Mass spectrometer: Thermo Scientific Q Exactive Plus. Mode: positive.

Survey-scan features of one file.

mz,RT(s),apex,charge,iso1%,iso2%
576.3309,875,8.9e5,1,36,-
553.2547,875,6.2e5,-,-,-
656.4931,876,1.8e6,1,34,-
584.4359,876,1.1e6,1,32,-
452.3574,876,8.2e5,1,26,-
964.7123,876,5.7e5,-,-,-
575.4119,877,3.6e6,1,28,7
409.3783,877,1.7e6,1,28,-
283.2629,877,8.4e5,-,-,-
630.4596,877,7.3e5,2,74,-
790.5869,877,6.8e5,1,34,-
553.4300,877,6.3e5,1,37,-
598.4878,877,4.9e5,-,-,-
612.4671,877,3.7e6,1,33,-
746.5611,877,1.2e6,1,36,-
509.4040,877,1.0e6,1,30,-
492.8431,877,7.3e5,2,47,-
481.8523,877,5.3e5,2,75,-
490.3654,878,3.0e6,2,56,-
540.4095,878,1.6e6,1,31,-
554.4618,878,5.6e5,1,39,-
498.3627,878,5.3e5,2,48,-
702.5349,879,2.0e6,1,44,-
608.4466,879,8.7e5,2,73,-
672.4879,879,5.0e5,1,48,-
256.2632,880,2.8e6,1,18,-
658.5090,881,3.5e6,1,38,-
465.3780,881,1.8e6,1,27,-
510.4356,881,1.1e6,1,31,-
397.3783,881,8.8e5,-,-,-
455.3448,881,5.2e5,2,51,-
421.3520,881,3.0e6,1,21,-
476.3501,881,2.8e6,2,47,-
496.3836,881,2.5e6,1,26,-
934.6658,881,1.7e6,1,54,21
527.3838,881,1.7e6,2,52,-
466.4097,881,1.4e6,1,25,-
564.4206,881,1.3e6,2,60,-
529.3707,881,1.2e6,-,-,-
467.8368,881,1.0e6,2,48,-
478.8278,881,1.0e6,-,-,-
628.4620,881,9.9e5,-,-,-
619.4379,881,8.3e5,-,-,-
521.3834,881,6.5e5,2,56,-
526.3771,881,5.9e5,2,37,-
692.4148,881,5.6e5,-,-,-
723.5404,881,5.1e5,1,34,-
571.4117,881,5.0e5,1,22,-
549.3965,881,4.9e5,2,62,-
311.2578,882,5.5e5,1,25,-
469.3499,882,5.2e5,-,-,-
584.4362,883,1.2e6,1,28,104
499.3710,883,6.9e5,2,66,-
452.3577,884,1.5e6,1,27,-
485.3444,884,1.3e6,1,26,-
123.0802,884,4.8e5,-,-,-
540.4098,885,1.9e6,1,32,47
477.3571,885,1.2e6,2,53,-
475.3424,885,1.1e6,2,57,-
129.9874,885,5.4e5,-,-,-
399.3078,885,2.9e6,1,22,-
377.3259,885,2.5e6,1,22,-
760.5775,885,8.2e5,-,-,-
593.4231,885,4.9e5,2,54,-
441.3184,886,1.4e6,1,29,-
455.3451,886,1.2e6,2,46,-
496.3840,887,2.3e6,1,28,-
464.3581,887,4.9e5,-,-,-
282.2792,889,2.9e6,1,19,-
452.3579,889,1.6e6,1,25,-
392.3369,889,9.9e5,1,23,-
804.6035,890,5.3e5,1,46,15
760.5776,892,1.0e6,1,41,11
333.2999,892,2.1e6,1,20,-
350.3265,892,1.6e6,1,22,-
355.2818,892,8.1e5,1,22,-
316.2848,893,1.7e6,1,19,-
716.5513,894,2.6e6,1,38,10
363.2893,894,7.7e5,1,25,-
519.3866,895,1.5e6,2,58,-
522.8719,895,8.6e5,2,53,-
511.8812,895,7.4e5,2,57,-
270.2790,896,5.8e5,-,-,-
677.4802,896,5.7e5,1,41,-
336.2894,897,2.2e6,1,20,-
265.2525,897,2.1e6,1,20,-
633.4539,897,1.3e6,1,37,-
315.2892,897,7.4e5,1,20,-
247.2419,897,5.7e5,-,-,-
670.5091,897,5.5e5,1,38,-
1022.7546,897,5.0e5,1,46,20
589.4278,899,1.2e6,1,37,8
556.4050,899,1.0e6,2,57,-
626.4830,899,7.5e5,1,37,-
992.7077,899,6.1e5,1,48,18
659.4808,899,5.6e5,2,62,-
637.4677,899,5.4e5,2,76,-
505.3707,901,4.1e6,2,58,-
545.4015,901,1.6e6,1,31,6
504.3630,901,1.4e6,2,54,-
582.4568,901,9.7e5,1,33,-
507.8485,901,7.2e5,2,52,-
615.4546,901,6.0e5,2,65,-
299.2580,902,7.4e5,1,21,-
358.3313,902,6.3e5,1,25,-
538.4306,903,1.0e6,1,32,-
144.9821,903,2.1e6,-,-,-
698.4981,903,6.3e5,1,49,13
501.3756,904,1.6e6,1,29,5
490.3476,904,5.3e5,2,54,-
593.4417,905,5.7e5,2,64,-
494.4047,906,1.2e6,1,25,-
556.5296,906,1.1e6,1,37,-
457.3498,907,1.3e6,1,23,5
450.3790,909,7.1e5,1,27,-
571.4287,911,5.9e5,2,66,-
328.3211,912,2.3e6,1,22,3
512.5033,914,3.8e6,1,36,6
408.3681,915,8.4e5,1,24,3
413.3235,915,5.6e5,1,23,-
384.3469,915,2.0e6,1,24,-
338.3415,915,7.9e5,1,23,-
427.3568,916,5.5e5,1,31,6
406.3289,916,1.6e6,1,24,3
485.3597,916,4.8e5,1,34,5
548.4075,917,1.0e6,2,65,-
549.4150,918,2.8e6,2,55,-
534.3917,918,2.1e6,2,55,-
533.3841,918,7.9e5,2,59,-
585.4260,918,4.8e5,2,59,-
519.3686,919,4.7e5,2,60,-
686.5407,920,5.0e5,1,40,-
642.5147,921,9.6e5,1,36,8
598.4883,923,1.3e6,1,34,7
554.4624,926,1.2e6,1,33,6
510.4361,930,8.8e5,1,29,5
563.4132,942,7.1e5,2,63,-
578.4364,943,9.5e5,2,62,-
124.0869,950,6.0e5,-,-,-
592.4340,961,6.1e5,2,69,-
607.4576,972,5.2e5,2,71,-
124.0868,986,1.4e6,-,-,-
123.0794,986,5.6e5,1,5,-
621.4552,988,4.9e5,2,68,-
636.4785,1003,6.0e5,2,75,-
124.0869,1007,1.1e6,-,-,-
144.9822,1036,6.4e5,-,-,-
144.9823,1056,7.8e5,-,-,-
144.9823,1064,8.6e5,-,-,-
144.9823,1072,9.4e5,-,-,-
536.1653,1075,5.4e5,1,44,28
144.9821,1079,2.1e6,-,-,-
123.0804,1079,9.4e5,1,8,-
90.9766,1079,4.9e5,-,-,-
122.0964,1081,2.5e6,1,8,-
243.9419,1081,5.3e5,-,-,-
90.9767,1082,2.2e6,-,-,-
129.9876,1083,1.6e6,-,-,-
540.5348,1083,8.3e5,1,35,8
104.0706,1083,6.2e5,-,-,-
142.1591,1083,4.1e6,1,8,-
216.9230,1083,3.0e6,-,-,-
265.9626,1083,2.4e6,-,-,-
90.0913,1083,1.5e6,-,-,-
128.1070,1083,1.4e6,-,-,-
194.1176,1083,1.4e6,-,-,-
104.1070,1083,7.2e5,-,-,-
87.0442,1083,6.0e5,-,-,-
138.0913,1083,5.7e5,-,-,-
694.5205,1083,5.4e5,2,75,-
103.9555,1083,5.3e5,-,-,-
156.1385,1083,4.9e5,-,-,-
224.1281,1084,2.9e6,-,-,-
274.2739,1084,1.5e6,1,14,-
86.0602,1084,1.4e6,-,-,-
140.0680,1084,9.6e5,-,-,-
304.8941,1084,6.0e5,-,-,-
110.5214,1085,2.9e6,-,-,-
186.9809,1085,2.4e6,-,-,-
223.9882,1085,2.2e6,-,-,-
181.9881,1085,1.4e6,-,-,-
140.9955,1085,1.1e6,-,-,-
181.0143,1085,7.6e5,-,-,-
180.9896,1085,6.4e5,-,-,-
94.0450,1085,6.4e5,-,-,-
195.9931,1085,5.5e5,-,-,-
125.9721,1085,5.4e5,-,-,-
109.5215,1086,4.2e6,-,-,-
141.9585,1086,4.2e6,-,-,-
163.9904,1086,3.4e6,-,-,-
111.5217,1086,3.3e6,-,-,-
207.0174,1086,3.2e6,-,-,-
90.5068,1086,3.1e6,-,-,-
205.0170,1086,2.6e6,1,4,-
138.9952,1086,2.2e6,-,-,-
108.5174,1086,2.0e6,-,-,-
113.0166,1086,1.9e6,-,-,-
165.9909,1086,1.9e6,-,-,-
120.0254,1086,1.8e6,-,-,-
97.9687,1086,1.8e6,-,-,-
112.9666,1086,1.5e6,-,-,-
209.0128,1086,1.2e6,-,-,-
98.9611,1086,1.2e6,-,-,-
131.5334,1086,1.2e6,-,-,-
153.9932,1086,1.1e6,-,-,-
158.9860,1086,9.9e5,-,-,-
90.5257,1086,9.4e5,-,-,-
89.0082,1086,8.7e5,-,-,-
99.0121,1086,8.0e5,-,-,-
102.0337,1086,7.9e5,-,-,-
109.5152,1086,7.6e5,-,-,-
140.9615,1086,7.6e5,-,-,-
143.9588,1086,7.5e5,-,-,-
121.0231,1086,7.5e5,-,-,-
111.5189,1086,7.1e5,-,-,-
130.5215,1086,6.8e5,-,-,-
167.9863,1086,6.8e5,-,-,-
143.9808,1086,6.7e5,-,-,-
100.9566,1086,5.0e5,-,-,-
132.5311,1086,4.8e5,-,-,-
112.5180,1086,4.7e5,-,-,-
117.9593,1086,1.1e6,-,-,-
101.5086,1086,5.9e5,-,-,-
172.9562,1087,1.5e6,-,-,-
174.9566,1087,5.7e5,-,-,-
92.0367,1088,2.8e6,1,6,-
84.0809,1088,2.4e6,-,-,-
137.9872,1088,6.1e5,-,-,-
111.9682,1089,7.8e5,-,-,-
169.9771,1090,5.3e5,-,-,-
186.9560,1090,8.0e5,-,-,-
199.9875,1091,9.3e5,-,-,-
200.9953,1093,7.4e5,-,-,-
113.9635,1102,4.1e6,-,-,-
114.0911,1105,3.9e6,-,-,-
158.9611,1105,2.5e6,-,-,-
171.9927,1110,6.5e5,1,5,-
113.9635,1113,2.8e6,-,-,-
88.0756,1121,1.1e6,-,-,-
118.0860,1129,2.9e6,-,-,-
158.9612,1132,2.0e6,-,-,-
158.9612,1146,1.8e6,-,-,-
118.0860,1158,2.9e6,-,-,-
88.0757,1160,1.7e6,-,-,-
89.0597,1160,1.1e6,-,-,-
118.0860,1174,2.8e6,-,-,-
113.9635,1175,1.3e6,-,-,-
89.0596,1175,1.2e6,-,-,-
113.9635,1181,1.4e6,-,-,-
118.0860,1183,2.9e6,-,-,-
113.9635,1197,1.5e6,-,-,-
